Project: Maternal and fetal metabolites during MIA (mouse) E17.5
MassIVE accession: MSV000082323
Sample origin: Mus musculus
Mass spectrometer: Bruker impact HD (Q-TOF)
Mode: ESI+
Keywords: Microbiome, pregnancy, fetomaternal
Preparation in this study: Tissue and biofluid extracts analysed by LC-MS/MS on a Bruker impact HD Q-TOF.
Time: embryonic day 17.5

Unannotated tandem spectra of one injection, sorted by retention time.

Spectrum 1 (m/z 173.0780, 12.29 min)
173.080 999
130.058 211
98.114 64
113.026 57
138.063 51
87.043 46

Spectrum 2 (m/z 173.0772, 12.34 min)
173.078 999
130.062 127
130.044 68
133.929 68
81.060 57
147.092 39
130.086 26
130.139 26

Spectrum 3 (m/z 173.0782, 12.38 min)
173.077 999
130.065 160
131.079 89
154.124 56

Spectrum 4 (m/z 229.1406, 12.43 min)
229.140 999
163.964 183
119.976 51
189.109 46
190.101 40
137.986 37
147.950 37
131.060 35
140.991 30
188.903 29
214.865 24

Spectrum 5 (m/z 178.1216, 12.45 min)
178.124 999
119.050 262
155.949 193
118.066 107
137.033 96
133.971 83
154.097 83
138.104 76
138.906 76
162.126 65
109.040 59
135.030 55

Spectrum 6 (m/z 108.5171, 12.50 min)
98.948 999

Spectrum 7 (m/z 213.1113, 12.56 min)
213.110 999
130.086 196
130.063 78
152.113 68
173.076 61
96.080 59
134.089 50

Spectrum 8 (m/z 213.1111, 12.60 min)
213.113 999
130.087 96
186.074 71
120.065 62
172.073 53
155.056 50
184.162 50

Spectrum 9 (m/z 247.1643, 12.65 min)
124.087 999
247.165 295
204.976 153
199.992 149
163.964 122
80.948 119
137.988 100
125.078 92
235.906 92
170.095 84
241.871 84
126.153 80
188.988 77
240.875 69
133.081 65
232.894 65

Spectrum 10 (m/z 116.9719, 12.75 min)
116.971 999
115.963 695
117.106 103
116.070 84
116.118 76

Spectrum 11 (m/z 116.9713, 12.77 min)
116.971 999
74.940 136

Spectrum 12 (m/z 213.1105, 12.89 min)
172.081 999
130.059 913
179.100 828
109.092 742
170.188 628
154.088 571
153.103 514

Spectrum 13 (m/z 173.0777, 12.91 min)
173.078 999
130.062 229
148.982 87
131.081 81
135.096 64
146.006 32

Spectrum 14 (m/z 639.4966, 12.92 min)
639.498 999
101.067 93
282.275 89
637.569 42
474.792 38
591.776 27
581.461 26
533.131 25
359.261 24
102.075 22
636.124 22
323.107 21
263.241 20
283.282 20
338.273 20
309.284 20
611.208 20
537.400 19
299.303 18
506.564 17
95.085 16
282.249 16
306.890 16
359.178 16
360.263 16
396.387 16
415.229 16
537.499 16

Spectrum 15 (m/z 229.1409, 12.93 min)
229.140 999
145.955 117
163.964 84
181.974 58
120.978 51
186.983 51
149.075 50
109.063 33
129.965 33
164.968 33
172.114 29
184.874 28
119.969 25
182.974 25
187.980 25
142.987 23

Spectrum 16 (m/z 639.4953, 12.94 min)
639.495 999
101.071 736
311.294 154
282.278 152
302.192 59
102.073 54
371.111 54
637.534 49
520.588 46
636.150 44
620.629 43
295.145 41
331.120 40
637.572 40
110.068 38
368.395 38
301.078 37
303.228 37
620.319 37
637.413 35
636.425 33
121.094 32
223.018 32
411.307 32
511.555 32
359.255 30
535.993 30
613.456 30

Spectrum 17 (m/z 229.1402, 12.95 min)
229.140 999
163.964 173
119.969 68
145.956 50
181.973 46
186.982 41
142.990 36
187.985 34
90.978 29
189.115 29
133.071 28
150.065 27
92.967 25
141.983 25
190.095 25
202.136 25
121.972 19
147.076 19
148.184 18
184.111 16
184.892 16
188.973 16
118.962 15
200.845 14

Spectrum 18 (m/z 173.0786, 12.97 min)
173.077 999
130.064 160
130.097 30

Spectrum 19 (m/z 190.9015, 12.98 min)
148.087 999
132.051 680
149.099 680
104.008 638
146.067 617
167.963 531
149.070 489
108.906 447
176.079 447
133.064 425
125.072 319
190.905 319

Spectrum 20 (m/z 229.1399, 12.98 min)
229.139 999
163.963 137
186.981 91
181.977 64
91.978 52
145.955 46
119.972 37
120.975 35
161.980 34
137.093 30
157.087 29
121.973 28
165.964 27
190.098 22
141.983 21
148.086 21
149.074 21
175.106 21
189.103 21
142.983 19
188.978 19
146.954 18
211.120 17
147.947 16
185.885 16
202.011 16
136.079 14

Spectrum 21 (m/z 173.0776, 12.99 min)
173.078 999
130.059 271
157.075 59
141.982 38

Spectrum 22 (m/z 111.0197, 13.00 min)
97.009 999
106.014 644
109.018 442
100.013 326
88.006 203
97.086 87

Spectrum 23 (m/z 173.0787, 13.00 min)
173.080 999
118.125 77
131.065 75
155.114 75
130.059 26

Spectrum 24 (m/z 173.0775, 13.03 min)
173.079 999
130.062 152
153.937 46
151.938 39

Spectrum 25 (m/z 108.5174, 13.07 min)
80.941 999

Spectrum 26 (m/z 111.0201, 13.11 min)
88.004 999
97.007 577
106.014 374
109.019 227
106.896 114

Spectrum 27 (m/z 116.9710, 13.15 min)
116.970 999
112.952 156
93.956 114
95.950 52

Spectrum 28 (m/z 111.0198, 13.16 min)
106.015 999
97.008 521
109.014 164
95.075 159
108.011 154
100.009 150
88.006 145
78.999 125
98.003 116
111.021 106

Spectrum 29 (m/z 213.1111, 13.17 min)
213.110 999
130.086 131
153.156 54
133.059 37

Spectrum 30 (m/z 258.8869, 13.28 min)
90.977 999
257.178 170
190.020 166
217.164 139
186.917 128
189.005 97
232.167 94
237.993 90
189.980 87
190.967 87
216.148 83
254.030 80
174.075 73
121.082 69
132.986 62
257.113 62
219.991 49

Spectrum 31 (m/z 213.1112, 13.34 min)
213.113 999
90.974 62
196.087 54
130.089 52
168.170 52
197.110 48
198.093 41
173.095 37
195.134 37

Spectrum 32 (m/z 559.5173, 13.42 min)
559.518 999
272.976 15
175.045 14
326.886 13
359.062 12
236.047 11
322.971 11
519.002 11
364.923 11
515.018 11
557.630 11
354.268 10
331.072 10
388.827 10
427.001 10
519.263 10
308.977 9
378.935 9
556.407 9
557.011 9
184.884 8
90.976 8
146.913 8
192.149 8
216.916 8
420.783 8
432.790 8
425.024 8

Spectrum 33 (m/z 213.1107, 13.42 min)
213.112 999
173.095 67
169.083 63
171.112 61
174.095 51
196.129 42
155.056 40
197.133 40
141.995 34

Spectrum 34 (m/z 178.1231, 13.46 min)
178.125 999
119.048 182
81.047 166
161.105 149
138.085 141
90.981 133
94.901 112
137.067 91
116.072 75
123.076 75

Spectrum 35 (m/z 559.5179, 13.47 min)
559.517 999
557.511 42
408.277 36
548.148 33
101.067 31
263.062 31
347.324 31
89.060 27
500.438 24
514.016 24
552.479 24
100.108 23
216.921 23
262.281 23
352.896 23
537.530 23
205.012 22
556.474 22
290.212 20
388.871 20
520.983 20
162.142 19
284.810 19
393.271 19
327.009 17
521.011 17
557.319 15
310.993 14

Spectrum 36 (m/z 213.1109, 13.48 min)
213.113 999
172.072 190
145.044 97
130.087 83
171.074 55
187.122 38

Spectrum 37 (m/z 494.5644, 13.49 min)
494.565 999
158.965 36
362.931 24
319.190 21
437.203 20
485.957 20
190.906 19
492.379 19
453.484 18
226.893 16
283.143 16
90.977 15
181.083 15
288.942 15
316.814 15
115.962 14
187.027 14
453.335 14
280.947 14
452.972 13
274.805 13
200.203 12
452.481 12
490.336 12
491.349 12
309.806 11
376.921 11
221.120 11

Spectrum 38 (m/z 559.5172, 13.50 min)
559.517 999
174.091 27
298.302 23
472.125 21
298.194 19
514.724 19
288.943 18
475.007 18
227.021 17
447.874 17
548.676 17
352.895 16
354.897 16
266.935 16
267.058 15
557.254 14
193.082 13
405.960 13
514.126 13
557.456 13
388.834 12
261.167 10
443.056 10

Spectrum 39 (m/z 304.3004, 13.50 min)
304.301 999
302.310 345
158.963 151
212.234 135
90.979 116
285.147 105
178.092 93
281.040 93
206.099 89
247.142 89
242.138 85
261.898 81
258.008 77
233.072 74
210.077 70
302.240 66
244.956 62
199.896 58
241.919 58

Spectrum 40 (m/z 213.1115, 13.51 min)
213.111 999
131.086 69
83.084 58
135.095 39
173.092 37

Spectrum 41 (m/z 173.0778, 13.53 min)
173.078 999
130.062 132
151.941 31
101.072 20
159.076 20
133.929 18
169.958 17

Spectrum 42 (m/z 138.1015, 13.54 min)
138.100 999
111.951 91
122.085 73

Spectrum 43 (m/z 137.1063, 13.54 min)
137.107 999
104.939 41

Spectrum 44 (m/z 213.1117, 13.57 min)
213.110 999
130.087 189
85.054 105
126.004 101
158.096 89
194.864 72
118.068 52

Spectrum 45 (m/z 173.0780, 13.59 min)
173.080 999
90.977 62
101.069 49
130.059 46
88.980 44

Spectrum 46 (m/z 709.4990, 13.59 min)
641.513 999
642.513 595
706.144 327
705.804 320
706.473 243
707.458 153
642.459 121
709.489 115
643.523 97
645.538 82
706.815 78
707.649 75
544.383 63
427.293 60
288.134 58
238.958 55
177.117 48
646.537 46
140.973 45
157.102 45
520.361 45
620.405 45
327.758 43
553.877 43
401.269 42
641.428 42
90.974 39
327.216 39

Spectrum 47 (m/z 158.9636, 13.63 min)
90.976 999
118.969 64
102.068 54
158.962 48

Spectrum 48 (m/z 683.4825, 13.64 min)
615.497 999
616.502 326
617.491 65
90.976 63
683.481 33

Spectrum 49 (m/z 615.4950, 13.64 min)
615.496 999
437.244 32
612.912 32
347.001 27
215.186 26
217.079 23
315.300 21
335.245 21
338.268 20
613.073 20
282.261 18
353.153 18
271.180 17
277.080 17
314.280 17
446.468 17
559.772 17
571.299 16
179.067 15
475.157 15
571.505 15
609.929 15
366.030 14
527.349 14
135.967 13
335.342 12
262.869 10

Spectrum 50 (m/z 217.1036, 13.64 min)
217.105 999
159.088 78
134.077 69
151.940 59
174.076 55
99.118 46
174.949 46

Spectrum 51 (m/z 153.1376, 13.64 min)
153.138 999
124.081 73
136.088 41
